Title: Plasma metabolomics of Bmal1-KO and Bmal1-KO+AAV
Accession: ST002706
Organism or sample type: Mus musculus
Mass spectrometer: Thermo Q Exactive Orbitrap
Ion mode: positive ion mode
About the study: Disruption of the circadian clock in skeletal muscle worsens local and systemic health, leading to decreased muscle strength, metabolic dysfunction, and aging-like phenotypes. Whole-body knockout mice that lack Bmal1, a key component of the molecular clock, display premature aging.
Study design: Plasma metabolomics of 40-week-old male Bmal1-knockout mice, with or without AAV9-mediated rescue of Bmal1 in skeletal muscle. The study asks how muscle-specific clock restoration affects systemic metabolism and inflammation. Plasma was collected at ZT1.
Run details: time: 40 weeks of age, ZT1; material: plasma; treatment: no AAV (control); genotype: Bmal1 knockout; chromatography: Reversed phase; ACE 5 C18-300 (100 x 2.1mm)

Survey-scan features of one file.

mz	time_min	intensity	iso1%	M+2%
205.085	14.81	2.5e6	13	1
83.061	14.85	7.6e6	5	-
524.369	14.86	1.3e8	29	5
310.161	14.86	2.3e6	34	-
438.378	14.88	1.8e6	29	-
546.351	14.91	4.7e6	-	-
547.354	14.93	1.4e6	18	-
550.385	14.95	5.3e6	32	7
394.351	14.96	1.8e6	25	-
104.107	14.98	1.9e6	6	-
110.020	15.00	8.0e6	-	-
350.325	15.04	1.2e6	22	3
199.169	15.15	1.4e6	13	-
98.512	15.16	3.1e6	-	-
182.985	15.20	1.1e6	-	-
355.283	15.23	7.2e6	23	3
263.236	15.23	2.4e6	19	2
337.272	15.23	2.1e6	23	-
355.283	15.40	3.1e6	22	3
263.236	15.40	1.4e6	19	-
538.385	15.50	1.3e6	31	6
279.231	15.57	1.1e6	20	-
371.314	15.66	1.0e6	24	-
435.231	15.73	1.0e6	-	-
329.246	15.84	3.9e6	23	3
357.299	16.06	3.6e6	23	3
339.288	16.06	1.2e6	23	3
305.246	16.06	2.8e6	21	-
315.252	16.12	1.7e6	19	2
282.278	16.18	1.8e6	20	2
552.401	16.26	2.5e6	31	7
810.598	16.30	1.4e6	47	-
357.299	16.30	1.1e6	23	3
140.068	16.32	2.3e6	5	-
281.247	16.32	1.6e6	20	-
574.383	16.32	1.5e6	32	6
782.566	16.33	2.0e6	46	-
808.580	16.33	1.5e6	46	-
780.550	16.33	1.3e6	48	-
434.228	16.35	3.7e6	-	-
269.225	16.45	1.2e6	21	-
228.195	16.81	5.3e6	14	1
226.179	16.81	4.3e6	14	-
408.307	16.81	1.5e6	25	4
338.340	16.83	1.1e7	24	3
83.061	16.86	9.2e6	5	-
111.020	16.86	3.3e6	-	-
786.598	16.95	5.2e6	-	-
760.582	16.95	1.8e6	-	-
118.086	16.96	4.6e6	5	-
112.018	16.97	1.3e6	-	-
228.195	17.00	4.1e6	13	-
787.602	17.00	2.5e6	-	-
226.179	17.00	1.9e6	14	-
244.190	17.00	1.9e6	14	-
101.071	17.01	1.0e6	5	-
140.081	17.02	8.8e6	7	-
113.071	17.02	6.5e6	5	-
125.084	17.02	1.8e6	8	-
98.071	17.02	1.4e6	5	-
163.097	17.03	2.3e6	8	-
139.074	17.03	2.9e6	-	-
156.076	17.03	1.0e6	6	-
149.082	17.03	1.0e6	7	-
124.086	17.03	1.8e8	6	-
100.063	17.03	1.4e7	5	-
99.055	17.03	8.3e6	-	-
85.040	17.03	7.1e6	3	-
81.045	17.03	4.8e6	-	-
72.069	17.03	2.3e6	4	-
197.103	17.03	1.6e6	-	-
136.087	17.03	1.0e6	5	8
179.092	17.04	8.2e6	8	-
112.051	17.04	3.6e6	4	-
123.079	17.06	8.7e7	-	-
82.053	17.06	1.9e7	4	10
